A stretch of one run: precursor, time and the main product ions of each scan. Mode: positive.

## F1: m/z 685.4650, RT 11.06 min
++++ >70%: 199.185
+++ 30-70%: 227.181 201.126 86.099
++ 10-30%: 328.191 267.240 185.171
+ <10%: 441.282 296.202 282.190 253.225 245.193 229.124 215.107 213.165 187.116 183.118 72.084

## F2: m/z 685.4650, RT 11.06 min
++++ >70%: 199.188 86.101
+++ 30-70%: 227.178 201.129 183.113
++ 10-30%: 441.278 328.195 267.248 229.129 213.167 200.187 185.172 154.161
+ <10%: 296.206 245.196 215.108 202.133 72.086

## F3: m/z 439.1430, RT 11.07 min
++++ >70%: 116.057
+++ 30-70%: 204.093 172.120
++ 10-30%: 140.148
+ <10%: 285.035 269.018 267.022 266.017 234.041 224.970 205.095 170.104 162.041 118.054 117.059 98.100 59.994 57.070

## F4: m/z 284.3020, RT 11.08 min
++++ >70%: 88.079
+++ 30-70%: 284.298 102.095
++ 10-30%: 156.976 144.150 130.129 122.102 116.111 100.083 97.104 95.089 89.083 69.074
+ <10%: 251.032 124.089 117.116 106.086 83.090

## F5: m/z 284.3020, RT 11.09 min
++++ >70%: 88.079
+++ 30-70%: 284.300 116.112 102.095 74.064
++ 10-30%: 258.100 134.080 97.104 93.076 91.057 70.067 67.058
+ <10%: 249.994 193.973 107.089 86.060 85.107 84.093

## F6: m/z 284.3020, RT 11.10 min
++++ >70%: 88.079
+++ 30-70%: 284.303 102.095
++ 10-30%: 116.112 106.090 97.071 91.057 74.060
+ <10%: 179.006 155.066 150.075 107.091 103.089 100.076 95.089 94.071 81.069 72.092

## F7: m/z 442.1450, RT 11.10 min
++++ >70%: 116.057
+++ 30-70%: 172.120
++ 10-30%: 204.093 140.149 118.053
+ <10%: 287.030 269.024 268.011 236.044 223.151 206.090 174.120 164.038 148.026 141.150 117.058 84.084 59.995

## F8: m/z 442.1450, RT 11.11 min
++++ >70%: 116.056
+++ 30-70%: 172.121
++ 10-30%: 269.021 206.090 204.093 140.149 118.053 117.058
+ <10%: 287.032 270.019 268.014 236.042 205.097 174.115 173.125 170.104 121.100 59.994

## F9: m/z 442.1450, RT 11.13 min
++++ >70%: 116.056
+++ 30-70%: 204.094 172.119
++ 10-30%: 287.035 269.023 140.150 118.053 117.060
+ <10%: 239.987 236.046 206.090 205.098 174.113 170.105 164.040 138.137 98.101 84.084

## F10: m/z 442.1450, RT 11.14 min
++++ >70%: 116.057
+++ 30-70%: 204.094 172.120
++ 10-30%: 140.148 117.061 59.995
+ <10%: 269.021 268.012 206.090 205.094 192.066 173.126 170.102 148.029 147.078 141.152 98.099 57.071

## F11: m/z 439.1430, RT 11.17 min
++++ >70%: 116.056
+++ 30-70%: 172.119 140.148
++ 10-30%: 204.092
+ <10%: 285.032 269.021 267.024 266.016 234.043 205.093 192.074 190.070 162.038 117.061 89.064 84.085 59.993 57.069

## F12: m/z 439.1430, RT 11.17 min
++++ >70%: 116.056
+++ 30-70%: 204.093 172.119
++ 10-30%: 140.146
+ <10%: 437.232 285.037 269.024 267.021 266.019 237.981 234.047 226.973 205.096 173.127 170.106 162.038 123.921 117.060

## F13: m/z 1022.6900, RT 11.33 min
++++ >70%: 441.280 370.267 352.256 328.194 227.182
+++ 30-70%: 671.446 483.354 465.342 229.125 201.129 199.186 86.100
++ 10-30%: 596.440 395.273 371.270 342.210 231.176 185.171

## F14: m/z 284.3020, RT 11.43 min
++++ >70%: 284.302
++ 10-30%: 116.111
+ <10%: 158.159 144.141 130.128 117.115 114.097 103.100 102.096 101.085 100.078 95.087 88.081 87.072 85.104 83.088 72.048 71.090

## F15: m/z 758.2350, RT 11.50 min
++++ >70%: 281.058
+++ 30-70%: 341.026 147.070
++ 10-30%: 342.026 326.973 282.058 221.091 207.038 149.050
+ <10%: 415.046 355.078 343.021 327.973 324.995 283.057 267.006 222.092 73.050

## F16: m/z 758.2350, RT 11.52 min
++++ >70%: 281.058
+++ 30-70%: 341.026 147.070
++ 10-30%: 342.027 326.974 282.059 267.007 221.091 207.038 149.049
+ <10%: 415.046 355.076 343.024 327.973 324.993 283.055 265.025 73.051

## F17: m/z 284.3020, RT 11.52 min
++++ >70%: 284.302
++ 10-30%: 116.111
+ <10%: 200.203 144.144 142.129 130.128 117.116 114.097 102.096 101.088 100.078 95.089 91.058 88.080 87.071 85.104 72.048 71.089

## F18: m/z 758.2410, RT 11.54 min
++++ >70%: 281.059
+++ 30-70%: 341.026 147.070
++ 10-30%: 342.027 326.974 282.060 221.092 207.039 149.050
+ <10%: 415.047 355.079 343.024 324.995 299.070 283.055 267.007 265.028 73.051

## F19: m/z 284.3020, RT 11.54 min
++++ >70%: 284.302
++ 10-30%: 102.096
+ <10%: 156.964 144.146 138.965 130.128 117.110 116.111 106.090 100.079 97.100 95.090 88.080 85.071 81.073 72.048 71.089 70.068

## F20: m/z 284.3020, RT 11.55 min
++++ >70%: 284.303
++ 10-30%: 116.110
+ <10%: 270.282 224.052 186.189 158.159 144.140 130.129 114.098 106.090 102.094 100.079 95.091 88.080 85.105 72.047 71.089 70.070

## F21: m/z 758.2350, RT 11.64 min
++++ >70%: 281.058
+++ 30-70%: 341.026 147.070
++ 10-30%: 342.026 326.974 282.059 267.007 221.091 207.039 149.050
+ <10%: 415.046 355.077 327.975 324.994 299.069 283.057 265.026 73.050

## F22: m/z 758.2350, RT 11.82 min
++++ >70%: 281.058
+++ 30-70%: 341.026 221.090 147.070
++ 10-30%: 342.027 326.974 282.059 267.007 207.038 149.050
+ <10%: 415.047 355.079 343.023 327.975 324.993 283.056 222.091 73.050

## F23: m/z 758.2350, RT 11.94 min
++++ >70%: 281.059
+++ 30-70%: 341.026 221.091 147.070
++ 10-30%: 342.026 326.975 282.059 267.007 207.038 149.050
+ <10%: 415.046 355.079 343.025 324.994 299.069 283.055 265.027 73.050

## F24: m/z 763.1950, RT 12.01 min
++++ >70%: 763.193
+ <10%: 345.023 344.025 343.021 328.973 285.057 284.058 283.057 282.060 281.059 268.998 223.091 221.091 209.033 149.054 148.072 147.071 73.050

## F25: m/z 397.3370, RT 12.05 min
++++ >70%: 397.339
+ <10%: 251.088 216.188 203.137 187.153 172.127 149.008 147.088 145.105 132.091 109.103 107.089 105.072 96.092 91.060 86.100 81.075 69.075

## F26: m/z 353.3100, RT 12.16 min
++++ >70%: 99.065
+++ 30-70%: 270.070 210.154 85.050
++ 10-30%: 309.133 272.306 216.045 173.005 161.137 148.091 125.033 119.139 115.061 105.956 97.056 97.045 95.086 59.037

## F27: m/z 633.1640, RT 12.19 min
++++ >70%: 633.164
+ <10%: 633.235

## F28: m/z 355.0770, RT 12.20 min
++++ >70%: 267.005 250.976 73.049
+++ 30-70%: 251.974
++ 10-30%: 336.329 324.998 269.001 268.010 253.947 252.967 252.954 251.030 222.948 206.996 99.069 75.031
+ <10%: 285.013 268.984

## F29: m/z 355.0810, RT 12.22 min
++++ >70%: 267.006 250.976 73.050
+++ 30-70%: 268.992 252.958
++ 10-30%: 324.992 268.006 254.936 251.975 222.943
+ <10%: 325.985 270.960 269.995 254.956 253.963 207.002 178.972 99.065

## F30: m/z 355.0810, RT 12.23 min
++++ >70%: 250.975 73.050
+++ 30-70%: 267.008
++ 10-30%: 268.995 268.012 253.955 252.978 252.952 178.970
+ <10%: 324.999 269.979 268.979 254.943 251.976 222.942 207.000 75.048 74.049

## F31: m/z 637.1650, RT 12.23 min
++++ >70%: 637.161
+ <10%: 551.025 247.132

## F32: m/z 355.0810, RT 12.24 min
++++ >70%: 267.004 250.976 73.050
+++ 30-70%: 268.989
++ 10-30%: 324.990 268.006 256.910 254.949 254.931 252.974 252.953 251.976 222.940
+ <10%: 253.966 224.915 222.110 99.064 97.048

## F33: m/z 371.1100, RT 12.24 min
++++ >70%: 267.007 250.975
+++ 30-70%: 268.992 252.959 73.050
++ 10-30%: 281.058 268.007 265.028 251.975 248.996 133.018
+ <10%: 282.055 254.942 253.950 249.999 222.941 207.039 149.051

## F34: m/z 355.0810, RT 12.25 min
++++ >70%: 267.005 250.976 73.050
+++ 30-70%: 325.005 252.960
++ 10-30%: 270.981 269.997 268.986 268.007 253.954 251.979 223.940 99.063
+ <10%: 269.004 222.950 193.995 88.022 85.050

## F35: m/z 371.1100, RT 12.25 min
++++ >70%: 267.007 250.975
+++ 30-70%: 268.993 252.958 73.050
++ 10-30%: 281.058 268.006 265.028 251.974 248.996 149.049
+ <10%: 282.057 254.941 249.995 222.944 207.036 133.017 74.051

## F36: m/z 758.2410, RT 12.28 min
++++ >70%: 281.059
+++ 30-70%: 341.027 221.091 147.070
++ 10-30%: 342.026 326.975 282.059 267.007 207.038 149.050
+ <10%: 415.047 355.079 343.024 327.975 324.994 283.056 265.027 73.050

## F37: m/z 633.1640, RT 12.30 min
++++ >70%: 633.165
+ <10%: 407.154 358.701 352.331 283.054 269.003 224.064

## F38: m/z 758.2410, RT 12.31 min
++++ >70%: 281.057
+++ 30-70%: 341.025 326.973 221.090 147.070
++ 10-30%: 342.025 282.058 267.006 207.038 149.050
+ <10%: 415.045 355.077 343.022 327.972 324.994 299.069 283.054 265.026

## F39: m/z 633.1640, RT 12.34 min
++++ >70%: 633.164
+ <10%: 517.325 418.087 352.325 309.301 300.255 266.965 155.120 147.059 138.048 136.041 95.088

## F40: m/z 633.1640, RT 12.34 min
++++ >70%: 633.163
+ <10%: 588.469 523.727 486.384 453.209 407.149 406.146 377.221 352.326 336.286 286.031 284.280 283.260 269.067 225.073 195.102 137.043 105.076

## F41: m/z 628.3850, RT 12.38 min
++++ >70%: 404.133
+++ 30-70%: 628.387 516.260 136.044
++ 10-30%: 517.263 405.136 134.064
+ <10%: 518.266 406.141 248.171 137.047

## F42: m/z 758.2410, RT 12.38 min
++++ >70%: 281.059
+++ 30-70%: 341.027 221.091 147.070
++ 10-30%: 342.027 326.975 282.059 267.006 207.039 149.050
+ <10%: 415.046 355.079 343.024 327.975 324.995 283.056 265.027 73.050

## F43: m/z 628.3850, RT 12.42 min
++++ >70%: 404.133
+++ 30-70%: 628.387 516.260 136.044 134.064
++ 10-30%: 517.264 405.136
+ <10%: 518.267 248.172 137.047

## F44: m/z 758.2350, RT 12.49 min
++++ >70%: 281.059
+++ 30-70%: 341.026 326.975 221.091 147.070
++ 10-30%: 415.047 342.027 282.059 267.007 207.038 149.050
+ <10%: 355.079 343.024 327.974 324.994 299.069 283.056 73.050

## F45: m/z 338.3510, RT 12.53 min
++++ >70%: 256.270
++ 10-30%: 257.275 102.096 88.079
+ <10%: 116.113

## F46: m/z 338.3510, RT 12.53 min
++++ >70%: 256.270
++ 10-30%: 257.274 88.079
+ <10%: 116.111 102.095 83.090 74.064

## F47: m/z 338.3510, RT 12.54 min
++++ >70%: 256.270
++ 10-30%: 257.273 102.095 88.079
+ <10%: 116.111 83.089

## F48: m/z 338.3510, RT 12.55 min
++++ >70%: 256.270
++ 10-30%: 257.273 102.095 88.079
+ <10%: 116.110 83.088

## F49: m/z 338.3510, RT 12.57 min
++++ >70%: 256.270
++ 10-30%: 257.273 102.095 88.080
+ <10%: 116.111 83.088 74.063

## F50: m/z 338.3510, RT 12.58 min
++++ >70%: 256.270
++ 10-30%: 257.273 88.079
+ <10%: 116.111 102.095 95.088 83.089

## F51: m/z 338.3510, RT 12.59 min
++++ >70%: 256.271
++ 10-30%: 257.274 102.095 88.079
+ <10%: 116.111 97.105 95.090 93.073 83.089

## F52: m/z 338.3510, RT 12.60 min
++++ >70%: 256.271
++ 10-30%: 257.276 88.080
+ <10%: 135.121 134.100 116.111 105.075 102.095 100.078 97.106 95.089 93.072 91.059 83.088 79.058 69.074

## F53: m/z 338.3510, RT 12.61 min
++++ >70%: 256.270
++ 10-30%: 257.276 88.080
+ <10%: 131.078 121.105 116.110 109.106 107.090 102.095 97.105 97.070 95.090 93.073 91.057 83.089 81.075 69.073 67.059

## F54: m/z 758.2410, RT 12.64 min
++++ >70%: 281.058
+++ 30-70%: 341.026 221.090 147.070
++ 10-30%: 342.027 326.974 282.059 207.039 149.050
+ <10%: 415.046 355.079 343.025 324.996 299.069 283.055 267.007 265.026 73.050

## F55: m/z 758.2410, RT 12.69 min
++++ >70%: 281.058
+++ 30-70%: 341.026 147.070
++ 10-30%: 342.026 326.975 282.058 221.090 207.038 149.050
+ <10%: 415.047 355.078 327.974 324.994 299.070 283.055 267.007 265.027 73.050

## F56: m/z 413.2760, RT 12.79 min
++++ >70%: 301.147 189.021
+++ 30-70%: 413.271
++ 10-30%: 326.979 224.062 171.002 153.129 116.057 88.024 71.089
+ <10%: 302.149 253.115 204.094 172.123 159.098 146.066 106.073 81.072

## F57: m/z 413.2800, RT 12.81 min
++++ >70%: 301.148 189.022
+++ 30-70%: 171.008
++ 10-30%: 357.152 302.160 301.192 172.123 73.050
+ <10%: 358.212 329.220 269.059 250.981 246.128 215.208 184.212 173.143 172.004 81.076

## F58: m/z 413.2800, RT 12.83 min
++++ >70%: 301.150 250.974 189.022
+++ 30-70%: 413.280 267.009 171.009 116.056
++ 10-30%: 326.985 302.160 269.994 268.978 268.007 252.971 251.971 172.006 88.025 74.049 73.048

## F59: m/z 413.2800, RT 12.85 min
++++ >70%: 301.148 267.009 189.023 73.052
+++ 30-70%: 269.003 251.979 250.997 250.973 171.008 116.058
++ 10-30%: 326.965 268.015 252.951 230.258 189.006 172.124 88.025 85.106

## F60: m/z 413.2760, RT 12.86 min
++++ >70%: 413.279 326.971
+++ 30-70%: 301.146 268.005 267.002 250.973 189.023
++ 10-30%: 327.979 302.163 269.017 268.984 254.921 252.955 251.984 251.968 190.019 171.015 116.070

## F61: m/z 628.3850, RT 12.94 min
++++ >70%: 404.132
+++ 30-70%: 628.387 516.260 136.044
++ 10-30%: 517.263 405.136 134.064
+ <10%: 518.267 406.138 248.171 137.047

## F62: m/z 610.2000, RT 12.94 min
++++ >70%: 267.006
+++ 30-70%: 400.994 355.078 281.058 268.990 221.091 147.070
++ 10-30%: 356.080 326.974 282.059 268.007 265.026 149.050 73.050
+ <10%: 401.994 285.018 283.057 222.091

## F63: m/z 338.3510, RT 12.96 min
++++ >70%: 97.105 95.089 93.074 83.089
+++ 30-70%: 121.105 107.089 97.069 81.073 79.058 69.073
++ 10-30%: 135.122 114.095 111.122 111.085 109.106 100.079 91.057 67.058

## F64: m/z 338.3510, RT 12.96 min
++++ >70%: 97.105 95.089 93.074 83.089
+++ 30-70%: 121.106 107.089 100.079 97.069 91.057 81.074 79.058 69.074
++ 10-30%: 135.121 125.099 111.084 109.106 77.042 67.058

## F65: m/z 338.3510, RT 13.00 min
++++ >70%: 97.105 95.089 93.074 83.089 81.074
+++ 30-70%: 135.121 121.105 107.089 97.068 91.058 79.058 69.073
++ 10-30%: 114.096 111.085 109.106 100.079 77.041 67.058

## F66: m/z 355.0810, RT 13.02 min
++++ >70%: 267.005 250.977 73.050
+++ 30-70%: 268.994 252.954 251.977
++ 10-30%: 268.010 253.959 222.938
+ <10%: 285.023 254.955 254.928 240.954 207.001 194.965 192.988 178.970 116.056

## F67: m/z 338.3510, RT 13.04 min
++++ >70%: 135.121 121.105
+++ 30-70%: 296.338 149.137 139.117
++ 10-30%: 297.341 254.289 163.152 128.111 125.101 123.119 114.096 111.084 109.105 107.089
+ <10%: 170.193 136.125 105.073

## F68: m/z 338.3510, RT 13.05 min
++++ >70%: 97.105 95.089 93.074 83.089
+++ 30-70%: 135.121 121.105 109.105 107.089 97.068 91.058 81.073 79.058 69.073
++ 10-30%: 114.095 111.084 100.080 77.043 67.057

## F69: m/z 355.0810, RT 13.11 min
++++ >70%: 267.007 250.976 73.051
+++ 30-70%: 252.959
++ 10-30%: 268.993 268.006 253.957 251.976 222.944
+ <10%: 285.010 270.965 269.995 254.942 224.930 207.003 178.969 74.050

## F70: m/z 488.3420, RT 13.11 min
++++ >70%: 400.995 384.966
+++ 30-70%: 386.963 149.052 147.071
++ 10-30%: 488.338 455.256 403.003 402.981 401.998 385.959 152.148 148.026
+ <10%: 484.143 265.067 105.073 91.054 73.049

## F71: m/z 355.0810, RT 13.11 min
++++ >70%: 267.006 250.975 73.050
+++ 30-70%: 252.958
++ 10-30%: 268.996 268.006 251.976 222.943
+ <10%: 270.970 269.980 268.977 254.952 254.931 253.956 240.957 207.002 178.972 74.052

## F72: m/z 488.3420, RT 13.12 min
++++ >70%: 384.963
+++ 30-70%: 400.995 147.070
++ 10-30%: 402.986 401.992 386.959 385.962 149.049 73.049
+ <10%: 419.241 367.293 170.099 141.936 132.084 129.988 121.098 107.087 54.066

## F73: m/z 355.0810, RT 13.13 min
++++ >70%: 267.007 250.975 73.050
+++ 30-70%: 252.959
++ 10-30%: 268.992 268.007 251.974 222.944
+ <10%: 270.981 269.993 254.954 254.935 253.956 224.938 207.002 178.967 74.052

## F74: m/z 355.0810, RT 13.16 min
++++ >70%: 267.007 250.975 73.050
+++ 30-70%: 252.958
++ 10-30%: 268.993 268.009 251.971 222.944
+ <10%: 270.965 269.991 254.952 254.929 253.961 240.952 206.995 178.969 74.051

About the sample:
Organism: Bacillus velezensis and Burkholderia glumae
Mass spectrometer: Xevo G2 Q-Tof
Preparation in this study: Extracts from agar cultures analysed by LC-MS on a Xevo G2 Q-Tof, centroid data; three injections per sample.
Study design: Bacillus velezensis was grown alone and in co-culture with the pathogens Burkholderia glumae, Gaeumannomyces graminis and Rhizoctonia solani on LB or PDA. Extracts from monocultures, co-culture zones and interaction zones were compared with medium blanks to study metabolites produced during antagonism.
This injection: treatment: co-culture with B. glumae; setting: interaction zone
Data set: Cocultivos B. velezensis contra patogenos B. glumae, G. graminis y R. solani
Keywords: coculture
